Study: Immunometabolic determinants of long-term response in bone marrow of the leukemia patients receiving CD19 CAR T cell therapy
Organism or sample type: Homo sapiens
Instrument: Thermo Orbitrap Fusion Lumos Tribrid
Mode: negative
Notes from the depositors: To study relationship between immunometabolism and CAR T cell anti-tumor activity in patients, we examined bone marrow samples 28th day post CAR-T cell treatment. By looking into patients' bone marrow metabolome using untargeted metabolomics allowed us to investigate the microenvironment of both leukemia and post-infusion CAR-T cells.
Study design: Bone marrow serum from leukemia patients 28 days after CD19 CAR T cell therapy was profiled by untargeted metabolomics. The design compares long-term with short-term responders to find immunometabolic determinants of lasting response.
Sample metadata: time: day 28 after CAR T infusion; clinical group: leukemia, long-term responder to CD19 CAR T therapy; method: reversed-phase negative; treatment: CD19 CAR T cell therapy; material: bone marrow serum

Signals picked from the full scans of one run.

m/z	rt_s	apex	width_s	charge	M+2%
820.3375	55	3.5e5	6	-	-
954.7605	55	3.3e5	3	-	-
682.8109	55	3.3e5	3	-	-
888.3245	55	3.1e5	4	-	-
805.8233	55	3.1e5	3	-	-
703.8426	55	2.9e5	3	-	-
886.7728	55	2.8e5	3	-	-
852.8180	55	2.5e5	3	-	-
922.3182	55	2.5e5	3	-	-
818.7854	55	2.4e5	3	-	-
666.8412	55	2.2e5	4	-	-
838.8532	55	8.1e5	4	1	-
755.8572	55	5.8e5	5	-	-
786.8425	55	5.7e5	5	-	-
782.3650	55	4.4e5	4	2	-
714.3776	55	3.9e5	3	-	-
854.3305	55	3.8e5	5	2	-
816.3586	55	3.6e5	4	2	-
752.3489	55	3.3e5	3	-	-
771.8292	55	3.0e5	3	-	-
786.3439	55	2.9e5	6	-	-
734.8288	55	2.3e5	2	-	-
718.3565	55	2.3e5	2	-	-
756.3580	55	1.9e5	3	-	-
815.8575	56	1.2e6	5	1	-
781.8636	56	1.0e6	5	1	-
747.8694	56	9.4e5	5	1	-
849.8505	56	8.5e5	5	1	-
917.8383	56	7.0e5	3	2	-
1019.8193	56	6.0e5	6	-	-
951.8318	56	6.0e5	6	-	-
721.8633	56	5.9e5	5	-	-
925.8254	56	4.9e5	4	-	-
959.8194	56	4.3e5	4	-	-
985.8247	56	4.1e5	4	2	-
748.3708	56	3.9e5	4	2	-
1061.8003	56	3.9e5	3	-	-
850.3518	56	3.7e5	3	2	-
1053.8119	56	3.7e5	3	-	-
687.8702	56	3.2e5	4	-	-
763.8437	56	3.1e5	3	-	-
1027.8074	56	2.9e5	3	-	-
431.9304	56	2.8e5	5	-	-
858.3398	56	2.7e5	4	2	-
892.3336	56	2.7e5	3	-	-
899.8203	56	2.4e5	3	-	-
129.0557	56	2.3e5	52	-	-
883.8446	56	8.6e5	4	-	-
823.8444	56	6.8e5	4	2	-
789.8505	56	6.6e5	4	2	-
891.8319	56	6.0e5	5	-	-
1087.8078	56	5.8e5	6	-	-
857.8380	56	5.5e5	4	1	-
869.8957	56	5.3e5	6	-	-
679.8822	56	5.0e5	5	1	-
993.8143	56	4.0e5	3	-	-
865.8255	56	3.9e5	3	-	-
740.9283	56	3.8e5	5	-	-
974.8285	56	3.7e5	4	-	-
797.8388	56	3.5e5	5	-	-
1042.8158	56	3.5e5	5	-	-
831.8319	56	3.4e5	5	1	-
884.3463	56	3.3e5	3	-	-
1095.7944	56	3.0e5	3	-	-
922.8171	56	3.0e5	5	-	-
1223.7826	56	2.4e5	4	-	-
349.0602	56	2.3e5	6	-	-
717.0052	56	2.2e5	3	-	-
445.0551	56	2.2e5	5	-	-
990.8041	56	2.1e5	3	-	-
729.8502	56	2.1e5	3	-	-
960.3205	56	2.0e5	2	-	-
713.8761	57	7.7e5	5	-	-
246.9449	57	4.2e5	6	-	-
1046.8717	57	3.3e5	5	-	-
1028.9356	57	2.5e5	5	-	-
727.8459	57	2.4e5	3	-	-
946.9318	57	5.6e5	6	-	-
775.9021	57	2.9e5	5	-	-
382.9198	57	2.8e5	3	-	-
756.9859	58	9.3e5	7	-	-
810.9577	58	9.1e5	7	-	-
1276.7597	58	8.4e5	5	-	-
878.9450	58	7.3e5	6	-	-
774.9234	58	6.5e5	5	-	-
892.9608	58	6.5e5	6	-	-
903.8895	58	5.8e5	6	-	-
539.0077	58	5.1e5	6	-	-
884.8914	58	4.8e5	5	-	-
733.9221	58	4.8e5	5	-	-
1303.2693	58	4.4e5	3	-	-
877.8818	58	3.7e5	3	-	-
745.8673	58	3.3e5	5	-	-
779.8620	58	3.2e5	5	-	-
1014.9201	58	3.1e5	5	-	-
1013.8596	58	3.1e5	3	-	-
809.8963	58	2.8e5	5	-	-
711.8743	58	2.8e5	5	-	-
1121.7974	58	2.8e5	5	-	-
1073.8595	58	2.8e5	3	-	-
1107.8542	58	2.4e5	5	-	-
742.9703	59	1.1e6	7	-	-
674.9826	59	1.0e6	7	-	-
1302.7645	59	8.7e5	2	-	-
1087.4727	59	8.1e5	3	-	-
314.9327	59	7.5e5	6	-	-
911.3172	59	7.3e5	5	2	-
910.8982	59	7.3e5	5	-	-
835.9024	59	6.8e5	5	-	-
842.9101	59	6.1e5	3	-	-
1183.4478	59	5.7e5	5	-	-
960.9477	59	5.5e5	5	-	-
1178.1221	59	5.1e5	4	-	-
1070.4689	59	5.1e5	4	-	-
1175.2806	59	5.1e5	3	-	-
1155.4618	59	4.9e5	4	3	-
801.9098	59	4.9e5	6	-	-
485.0356	59	4.5e5	7	-	-
978.8857	59	3.5e5	5	-	-
1143.4471	59	3.4e5	3	-	-
843.8900	59	3.3e5	4	-	-
677.8795	59	2.6e5	5	-	-
1065.4801	59	2.5e5	3	-	-
971.3176	59	1.4e6	5	2	-
1208.7712	59	1.4e6	3	-	-
1114.7776	59	1.3e6	4	1	-
1268.7725	59	1.3e6	5	-	-
1073.2991	59	1.2e6	5	-	-
1099.3061	59	1.2e6	5	-	-
1047.4731	59	1.2e6	3	3	-
1234.7777	59	1.1e6	5	-	-
1107.2931	59	1.1e6	2	-	-
688.9985	59	1.1e6	7	-	-
665.3749	59	1.1e6	4	2	-
1133.2998	59	1.1e6	5	-	-
623.3938	59	1.0e6	6	-	-
1070.1347	59	1.0e6	3	-	-
1042.1483	59	1.0e6	2	-	-
552.8584	59	1.0e6	4	-	-
1160.7850	59	9.2e5	2	-	-
824.9735	59	8.7e5	7	-	-
1216.7589	59	8.4e5	5	-	-
843.3300	59	8.4e5	3	2	-
621.0110	59	8.1e5	7	-	-
1019.4853	59	7.8e5	2	-	-
606.9954	59	7.7e5	7	-	-
877.3231	59	7.5e5	5	-	-
1167.2922	59	7.2e5	4	-	-
775.3428	59	7.0e5	5	2	-
1201.2869	59	7.0e5	3	-	-
1310.7529	59	6.8e5	3	-	-
974.1606	59	6.7e5	5	-	-
1161.1194	59	6.2e5	2	-	-
1336.7584	59	6.1e5	5	-	-
1098.1218	59	6.0e5	3	-	-
553.0233	59	5.7e5	7	-	-
1042.4819	59	5.4e5	4	-	-
1093.4666	59	5.1e5	2	-	-
654.8701	59	5.0e5	4	-	-
518.8949	59	4.9e5	5	-	-
1209.2737	59	4.9e5	3	-	-
767.9158	59	4.8e5	6	-	-
1065.1447	59	4.6e5	4	-	-
722.8592	59	4.4e5	5	-	-
1243.2689	59	4.2e5	3	-	-
1115.2802	59	4.2e5	5	2	-
1352.7329	59	4.1e5	3	-	-
1116.1274	59	4.0e5	4	-	-
997.1572	59	3.9e5	3	-	-
562.8986	59	3.7e5	6	-	-
816.9039	59	3.6e5	4	-	-
1188.7697	59	3.3e5	4	-	-
1005.8716	59	2.9e5	5	-	-
484.8708	60	9.6e5	2	-	-
809.3370	60	9.2e5	5	-	-
741.3489	60	7.3e5	4	-	-
1002.1477	60	5.6e5	5	-	-
1235.2800	60	4.3e5	5	-	-
884.8113	60	1.2e6	2	1	-
264.9343	60	1.1e6	5	-	-
952.7978	60	8.5e5	3	-	-
131.0462	62	1.1e6	2	-	-
239.0167	62	6.9e5	2	-	-
357.8390	63	6.8e5	2	-	-
183.9631	63	6.7e5	2	-	-
211.9709	63	4.7e5	2	-	-
299.8804	63	4.2e5	2	-	-
128.0354	63	1.3e6	2	-	-
108.9021	63	5.4e5	6	-	-
344.0192	63	4.5e5	2	-	-
118.0511	63	3.4e5	2	-	-
283.9452	64	1.1e6	2	-	-
193.0358	64	1.1e6	5	-	-
131.0827	64	9.5e5	3	-	-
168.0280	64	8.2e5	2	-	-
227.9837	64	8.0e5	2	-	-
285.9424	64	7.7e5	2	-	-
206.0016	64	6.6e5	2	-	-
250.9942	64	6.1e5	4	-	-
286.0604	64	5.9e5	3	-	-
341.9043	64	5.8e5	2	-	-
196.0748	64	5.4e5	2	-	-
343.9012	64	5.3e5	2	-	-
401.8599	64	5.2e5	2	-	-
399.8629	64	4.5e5	2	-	-
166.8335	64	4.1e5	5	-	-
459.8188	64	3.3e5	2	-	-
232.0472	64	3.3e5	2	-	-
461.8159	64	2.9e5	2	-	-
519.7744	64	2.8e5	2	-	-
517.7772	64	2.8e5	2	-	-
457.8221	64	2.7e5	2	-	-
165.8443	64	2.5e5	13	-	-
403.8571	64	2.4e5	2	-	-
252.9913	64	2.4e5	4	-	-
226.8166	64	2.0e5	4	-	-
339.8981	64	1.1e6	2	-	-
341.8950	64	1.0e6	2	-	-
181.8390	64	9.8e5	14	-	-
174.0886	64	9.1e5	2	-	-
330.9505	64	6.2e5	4	-	-
332.9476	64	5.6e5	3	-	-
272.9916	64	4.1e5	4	-	-
203.8445	64	3.9e5	19	-	-
343.8917	64	3.5e5	2	-	-
467.9459	64	3.1e5	3	-	-
217.0173	64	2.9e5	4	-	-
213.0177	64	2.7e5	3	-	-
407.9902	64	2.6e5	2	-	-
276.9603	64	2.5e5	4	-	-
465.9488	64	2.5e5	2	-	-
211.8312	64	2.4e5	18	-	-
409.9872	64	2.4e5	3	-	-
274.9887	64	2.3e5	4	-	-
686.8875	64	2.2e5	3	-	-
403.0368	64	2.1e5	2	-	-
688.8852	64	1.9e5	3	-	-
312.9374	64	1.9e5	4	-	-
221.8638	65	7.6e5	3	-	-
159.8791	65	3.2e5	15	-	-
139.9848	65	2.6e5	2	-	-
223.8609	65	2.5e5	2	-	-
350.0314	65	2.1e5	3	-	-
176.8610	65	2.0e5	2	-	-
365.0739	66	1.0e6	3	1	41
195.0519	66	7.2e5	4	-	-
219.8667	66	6.6e5	3	-	-
250.0936	66	5.5e5	2	-	-
308.0524	66	4.0e5	2	-	-
423.0330	66	3.7e5	3	-	-
187.0729	66	3.2e5	2	-	-
165.0407	66	2.8e5	4	-	-
366.0111	66	2.5e5	2	-	-
425.0302	66	2.5e5	3	-	-
141.8684	66	2.2e5	14	-	-
225.0496	66	2.2e5	3	-	-
161.8761	66	2.1e5	14	-	-
130.0512	66	2.0e5	4	-	-
203.7993	66	8.8e5	14	-	-
241.7585	67	8.5e5	5	-	-
368.0599	67	4.8e5	4	-	-
390.0421	67	2.3e5	4	-	-
130.0625	67	2.1e5	2	-	-
154.9286	67	7.4e5	18	-	-
197.7998	67	6.8e5	10	-	-
197.7976	67	5.7e5	14	-	-
243.7557	67	5.6e5	5	-	-
192.9894	67	5.1e5	4	-	-
239.7610	67	4.3e5	5	-	-
199.7964	67	3.6e5	13	-	-
156.9256	67	2.6e5	17	-	-
161.8502	68	7.2e5	19	-	-
163.8472	68	6.9e5	18	-	-
132.9466	68	2.0e5	13	-	-
354.0460	69	7.2e5	3	1	34
412.0050	69	2.4e5	3	-	-
176.8372	69	7.2e5	9	1	-
207.8119	70	7.2e5	9	-	-
597.0993	70	4.8e5	4	1	65
175.8402	70	2.7e5	9	-	-
173.8432	70	2.6e5	9	-	-
209.8089	70	1.0e6	9	-	-
211.8060	70	5.9e5	8	-	-
132.9005	70	5.7e5	11	-	-
105.0196	70	3.8e5	4	-	-
162.9784	71	4.0e5	4	-	-
287.9268	71	3.2e5	3	-	-
209.0670	71	2.7e5	4	-	-
149.0459	71	2.3e5	5	-	-
135.8951	71	1.3e6	11	-	-
195.8077	71	1.2e6	5	-	-
199.8006	71	5.4e5	5	-	-
177.0409	71	4.0e5	4	-	-
308.0997	71	3.3e5	5	-	-
173.0936	73	2.7e5	3	-	-
154.8692	73	3.7e5	11	-	-
154.8988	73	2.6e5	18	-	-
316.7082	73	2.6e5	9	1	66
156.8662	73	2.3e5	11	-	-
227.1043	74	1.2e6	3	1	-
166.8361	74	2.1e5	9	-	-
146.8671	74	1.9e5	9	-	-
701.1938	75	7.4e5	5	1	33
164.8396	75	3.8e5	10	-	-
154.8770	75	2.6e5	9	-	-
759.1522	75	2.1e5	5	1	73
167.8541	75	2.0e5	9	-	-
178.8792	76	9.5e5	9	-	-
180.8762	76	7.4e5	11	-	-
152.8805	76	3.9e5	9	-	-
632.2062	76	3.2e5	3	1	-
290.0888	76	2.2e5	4	-	-
166.8550	76	2.0e5	9	-	-
441.6824	76	2.0e5	6	-	-
176.8843	76	2.6e5	8	-	-
413.6510	77	3.9e5	5	-	-
144.0669	77	2.8e5	3	-	-
415.6481	77	2.2e5	5	-	-
174.8874	77	4.9e5	8	-	-
411.6540	77	3.6e5	4	-	-
176.9938	78	2.6e5	5	-	-
188.9079	79	1.1e6	5	-	-
160.9129	79	2.6e5	6	-	-
247.0938	79	2.4e5	3	-	-
162.9088	79	2.2e5	14	-	-
225.8976	79	7.3e5	5	-	-
369.0057	79	4.7e5	6	1	-
190.9050	79	4.1e5	5	-	-
132.9179	79	2.9e5	14	-	-
227.8946	79	2.3e5	5	-	-
241.7938	79	1.9e5	7	-	-
217.8657	80	8.3e5	6	-	-
156.8956	80	2.1e5	22	-	-
190.9732	80	2.0e5	3	-	-
259.8163	80	3.6e5	3	-	-
219.8456	80	3.0e5	4	-	-
275.0886	80	2.7e5	3	-	-
219.8628	80	1.9e5	6	-	-
255.8224	81	1.2e6	3	-	-
257.8193	81	1.1e6	3	-	-
153.8687	81	1.1e6	2	-	-
127.8704	81	9.0e5	24	-	-
155.8658	81	6.0e5	2	-	-
303.9213	81	4.4e5	14	-	-
305.9183	81	3.0e5	14	-	-
288.9575	81	9.2e5	4	-	-
258.0026	81	5.5e5	4	1	68
135.8948	81	4.8e5	4	-	-
325.9902	81	2.3e5	4	-	-
115.0037	81	2.1e5	5	-	-
248.9868	82	1.4e6	4	-	-
159.8602	82	1.2e6	8	-	-
250.9839	82	8.9e5	4	-	-
117.9288	82	7.0e5	15	-	-
191.0199	82	7.0e5	4	1	-
207.0444	82	4.7e5	3	-	-
122.8942	82	4.6e5	8	-	-
347.1551	82	4.3e5	3	1	37
338.1394	82	4.2e5	3	-	-
473.2974	82	4.1e5	2	-	-
190.0180	82	3.3e5	3	-	-
252.0609	82	2.5e5	4	-	-
137.0356	82	2.4e5	2	-	-
242.0326	82	2.2e5	4	-	-
276.0646	82	2.2e5	4	-	-
161.8572	82	2.2e5	8	-	-
240.0365	82	2.1e5	4	-	-
126.8811	82	2.1e5	10	-	-
164.9274	82	2.1e5	12	-	-
222.0259	82	2.1e5	4	-	-
277.0638	82	2.0e5	4	-	-
341.1474	82	2.0e5	3	-	-
348.1681	83	9.2e5	3	1	-
124.1219	83	8.4e5	3	-	-
115.9208	83	5.7e5	8	1	-
112.0404	83	5.4e5	3	-	-
141.9126	83	4.6e5	4	-	-
394.1735	83	3.9e5	3	-	-
357.1838	83	3.4e5	3	-	-
427.2919	83	3.4e5	3	-	-
100.9337	83	3.2e5	8	-	-
123.9465	83	3.1e5	3	-	-
232.0546	83	3.1e5	4	-	-
114.9342	83	2.9e5	15	-	-
250.0653	83	2.7e5	4	-	-
215.0268	83	2.5e5	3	-	-
260.0233	83	2.4e5	3	-	-
249.9946	83	2.2e5	3	-	-
170.8709	83	2.2e5	11	-	-
336.0189	83	2.1e5	4	-	-
123.9020	83	2.1e5	4	-	-
270.0520	83	2.1e5	4	-	-
465.2472	83	1.9e5	3	-	-
340.1179	83	3.4e5	3	-	-
276.9132	84	7.4e5	3	-	-
278.9101	84	7.3e5	3	-	-
270.0099	84	6.8e5	3	-	-
259.9811	84	5.5e5	3	1	37
240.9367	84	4.9e5	3	-	-
606.0750	84	2.9e5	5	-	-
